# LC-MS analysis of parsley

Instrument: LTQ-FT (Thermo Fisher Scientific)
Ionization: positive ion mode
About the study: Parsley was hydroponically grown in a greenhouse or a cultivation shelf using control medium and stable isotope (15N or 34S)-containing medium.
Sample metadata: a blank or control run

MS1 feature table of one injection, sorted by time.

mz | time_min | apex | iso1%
674.4485 | 100.89 | 5.1e3 | -
614.4986 | 100.89 | 4.5e3 | -
700.5369 | 100.89 | 4.4e3 | -
608.3648 | 100.93 | 8.4e3 | -
690.6094 | 100.93 | 7.8e3 | -
598.3442 | 100.93 | 7.4e3 | -
736.6465 | 100.93 | 7.2e3 | -
552.3384 | 100.93 | 6.6e3 | -
518.2965 | 100.93 | 6.5e3 | -
628.4435 | 100.93 | 6.4e3 | -
516.4266 | 100.93 | 6.0e3 | -
598.4684 | 100.93 | 6.0e3 | -
660.5056 | 100.93 | 5.8e3 | -
518.3694 | 100.93 | 5.0e3 | -
500.3584 | 100.93 | 5.0e3 | -
640.5884 | 100.93 | 5.0e3 | -
502.2908 | 100.96 | 9.8e3 | -
526.2864 | 100.96 | 8.6e3 | -
558.3124 | 100.96 | 7.9e3 | -
315.7265 | 100.96 | 7.7e3 | -
532.3486 | 100.96 | 6.5e3 | -
590.3905 | 100.96 | 6.5e3 | -
642.4583 | 100.96 | 5.7e3 | -
640.5609 | 100.96 | 5.6e3 | -
570.4375 | 100.96 | 5.4e3 | -
652.3539 | 100.96 | 5.1e3 | -
578.3177 | 100.99 | 9.4e3 | -
482.2601 | 100.99 | 8.6e3 | -
502.3005 | 100.99 | 8.4e3 | -
608.5988 | 100.99 | 8.0e3 | -
362.2175 | 100.99 | 7.4e3 | -
370.3317 | 100.99 | 6.3e3 | -
494.2601 | 100.99 | 6.0e3 | -
438.2337 | 100.99 | 5.8e3 | -
592.3698 | 100.99 | 5.5e3 | -
446.2388 | 100.99 | 5.3e3 | -
530.3178 | 100.99 | 5.1e3 | -
650.3750 | 100.99 | 4.4e3 | -
658.5115 | 101.03 | 9.5e3 | -
528.3019 | 101.03 | 9.1e3 | -
414.2337 | 101.03 | 9.0e3 | -
580.3335 | 101.03 | 8.8e3 | -
702.5371 | 101.03 | 8.4e3 | -
1129.4071 | 101.03 | 8.0e3 | -
620.3653 | 101.03 | 7.9e3 | -
528.4265 | 101.03 | 7.9e3 | -
642.3702 | 101.03 | 6.4e3 | -
572.4526 | 101.03 | 6.1e3 | -
396.2231 | 101.03 | 5.9e3 | -
630.4953 | 101.03 | 5.6e3 | -
604.3338 | 101.03 | 5.5e3 | -
604.3702 | 101.03 | 5.3e3 | -
518.3326 | 101.03 | 4.8e3 | -
716.4952 | 101.06 | 6.4e3 | -
745.5425 | 101.06 | 6.0e3 | -
542.4422 | 101.06 | 5.9e3 | -
560.3794 | 101.06 | 5.1e3 | -
646.4891 | 101.06 | 5.1e3 | -
527.0727 | 101.06 | 5.0e3 | -
598.4311 | 101.06 | 4.5e3 | -
522.2916 | 101.10 | 1.0e4 | -
502.2867 | 101.10 | 8.5e3 | -
682.6172 | 101.10 | 7.8e3 | -
586.4318 | 101.10 | 7.8e3 | -
544.4214 | 101.10 | 7.5e3 | -
381.0420 | 101.10 | 7.3e3 | -
353.3245 | 101.10 | 6.6e3 | -
1056.2963 | 101.10 | 6.0e3 | -
334.8565 | 101.10 | 5.7e3 | -
546.4010 | 101.10 | 5.4e3 | -
710.5203 | 101.10 | 5.2e3 | -
512.4315 | 101.10 | 5.1e3 | -
558.4366 | 101.10 | 5.1e3 | -
629.4565 | 101.10 | 4.8e3 | -
1343.8851 | 101.13 | 9.8e3 | -
998.2902 | 101.13 | 7.7e3 | -
622.5159 | 101.13 | 7.1e3 | -
520.0885 | 101.13 | 6.7e3 | -
586.3439 | 101.13 | 6.7e3 | -
460.2907 | 101.13 | 6.4e3 | -
594.3129 | 101.13 | 6.0e3 | -
960.9603 | 101.13 | 5.3e3 | -
406.2074 | 101.13 | 4.9e3 | -
548.3071 | 101.17 | 9.2e3 | -
614.4633 | 101.17 | 8.7e3 | -
671.9658 | 101.17 | 8.7e3 | -
644.4740 | 101.17 | 8.3e3 | -
495.4164 | 101.17 | 5.7e3 | -
538.3228 | 101.17 | 5.1e3 | -
620.3496 | 101.17 | 4.9e3 | -
600.4117 | 101.17 | 4.7e3 | -
580.2972 | 101.17 | 4.4e3 | -
425.0177 | 101.20 | 9.8e3 | -
664.3918 | 101.20 | 7.5e3 | -
616.4426 | 101.20 | 7.2e3 | -
610.3438 | 101.20 | 6.6e3 | -
746.5053 | 101.20 | 6.1e3 | -
448.2591 | 101.20 | 5.9e3 | -
502.2807 | 101.24 | 6.0e3 | -
374.2175 | 101.24 | 5.1e3 | -
